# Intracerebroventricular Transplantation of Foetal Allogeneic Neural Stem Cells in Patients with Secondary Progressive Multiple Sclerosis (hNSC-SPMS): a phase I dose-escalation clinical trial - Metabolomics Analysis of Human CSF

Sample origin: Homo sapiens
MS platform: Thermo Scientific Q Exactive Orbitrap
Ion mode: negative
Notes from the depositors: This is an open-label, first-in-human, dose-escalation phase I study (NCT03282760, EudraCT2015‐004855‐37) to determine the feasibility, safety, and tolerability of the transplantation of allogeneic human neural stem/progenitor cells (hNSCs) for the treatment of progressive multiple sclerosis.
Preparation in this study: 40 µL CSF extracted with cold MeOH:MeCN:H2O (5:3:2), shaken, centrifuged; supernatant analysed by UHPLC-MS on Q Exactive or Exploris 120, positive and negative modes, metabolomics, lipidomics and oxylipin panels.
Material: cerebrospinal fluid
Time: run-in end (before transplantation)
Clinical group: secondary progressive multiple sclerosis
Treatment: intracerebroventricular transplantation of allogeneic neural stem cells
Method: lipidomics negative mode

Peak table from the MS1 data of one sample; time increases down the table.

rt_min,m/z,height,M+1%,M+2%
1.99,164.8206,9.7e4,-,-
1.99,470.0885,8.4e4,-,-
1.99,135.0471,7.4e4,-,-
1.99,147.0292,5.2e4,-,-
1.99,169.0338,5.1e4,-,-
1.99,209.0302,5.1e4,-,-
1.99,210.0704,4.9e4,-,-
1.99,153.0022,4.1e4,-,-
1.99,280.9819,3.9e4,-,-
1.99,211.0460,3.2e4,-,-
1.99,219.1135,2.8e4,-,-
1.99,196.0974,2.1e4,-,-
1.99,527.0204,2.0e4,-,-
1.99,213.0252,1.8e4,-,-
1.99,264.9834,1.7e4,-,-
1.99,136.0505,1.6e4,-,-
2.00,743.1395,1.2e5,57,-
2.00,419.0506,5.9e4,-,-
2.00,507.0305,4.5e4,-,-
2.00,457.0644,4.4e4,-,-
2.00,579.0701,4.2e4,-,-
2.00,479.1085,4.2e4,-,-
2.00,507.1391,4.1e4,-,-
2.00,490.9994,3.9e4,-,-
2.00,283.9946,3.4e4,-,-
2.00,232.1091,2.1e4,-,-
2.00,225.1604,2.0e4,-,-
2.00,178.0866,1.6e4,-,-
2.00,322.1776,1.5e4,-,-
2.00,191.1183,1.3e4,-,-
2.00,245.1294,1.2e4,-,-
2.01,226.9866,1.2e5,-,-
2.01,319.0334,1.2e5,22,-
2.01,509.0100,1.1e5,37,-
2.01,429.0464,1.1e5,28,-
2.01,471.0663,1.0e5,29,26
2.01,509.0640,9.3e4,-,-
2.01,388.2840,8.5e4,-,-
2.01,244.9973,8.3e4,-,-
2.01,208.9755,7.0e4,-,-
2.01,581.0494,5.0e4,-,-
2.01,506.0154,4.8e4,52,-
2.01,154.9463,4.8e4,-,-
2.01,531.0462,4.8e4,-,-
2.01,228.9659,4.7e4,-,-
2.01,360.0840,4.5e4,-,-
2.01,447.0817,4.4e4,-,-
2.01,493.1243,4.2e4,-,-
2.01,473.1090,3.9e4,-,-
2.01,302.0229,3.5e4,-,-
2.01,434.0115,3.4e4,-,-
2.01,463.0956,3.3e4,-,-
2.01,488.1084,3.2e4,-,-
2.01,465.0928,3.1e4,-,-
2.01,602.3470,2.0e4,-,-
2.01,466.1118,2.0e4,-,-
2.01,287.9945,1.9e4,-,-
2.01,199.1082,1.7e4,-,-
2.02,595.1011,7.6e4,52,27
2.02,173.0243,7.6e4,-,-
2.02,454.0691,7.0e4,-,-
2.02,232.9244,4.5e4,-,-
2.02,137.0264,4.3e4,-,-
2.02,345.0335,3.8e4,-,-
2.02,296.5186,3.5e4,-,-
2.02,312.5066,3.5e4,-,-
2.02,266.9631,3.2e4,-,-
2.02,389.2805,3.1e4,-,-
2.02,464.0958,2.7e4,-,-
2.02,303.0028,2.3e4,-,-
2.02,519.1040,2.0e4,-,-
2.02,524.1364,1.9e4,-,-
2.02,310.1778,1.6e4,-,-
2.03,281.0153,4.9e4,-,-
2.03,284.9744,2.5e4,-,-
2.03,432.1251,2.2e4,-,-
2.03,158.8578,2.1e4,-,-
2.03,453.0915,1.9e4,-,-
2.03,159.9450,1.0e5,-,-
2.03,179.9042,6.9e4,-,-
2.03,287.0446,5.0e4,-,-
2.03,430.0171,4.5e4,-,-
2.03,429.0190,3.1e4,-,-
2.03,221.1544,2.9e4,-,-
2.03,353.2007,2.9e4,-,-
2.03,351.0523,2.4e4,-,-
2.03,227.1076,1.7e4,-,-
2.03,200.1287,1.6e4,-,-
2.03,178.5022,1.5e4,-,-
2.03,177.9673,1.5e4,-,-
2.04,367.2125,5.4e4,-,-
2.04,281.1873,2.0e4,-,-
2.04,195.0770,1.2e4,-,-
2.05,140.0706,9.5e4,-,-
2.05,164.0708,2.1e4,-,-
2.05,284.1700,2.1e4,-,-
2.05,168.0656,1.8e4,-,-
2.05,341.2080,1.7e4,-,-
2.05,154.0500,1.7e4,-,-
2.05,249.1243,1.6e4,-,-
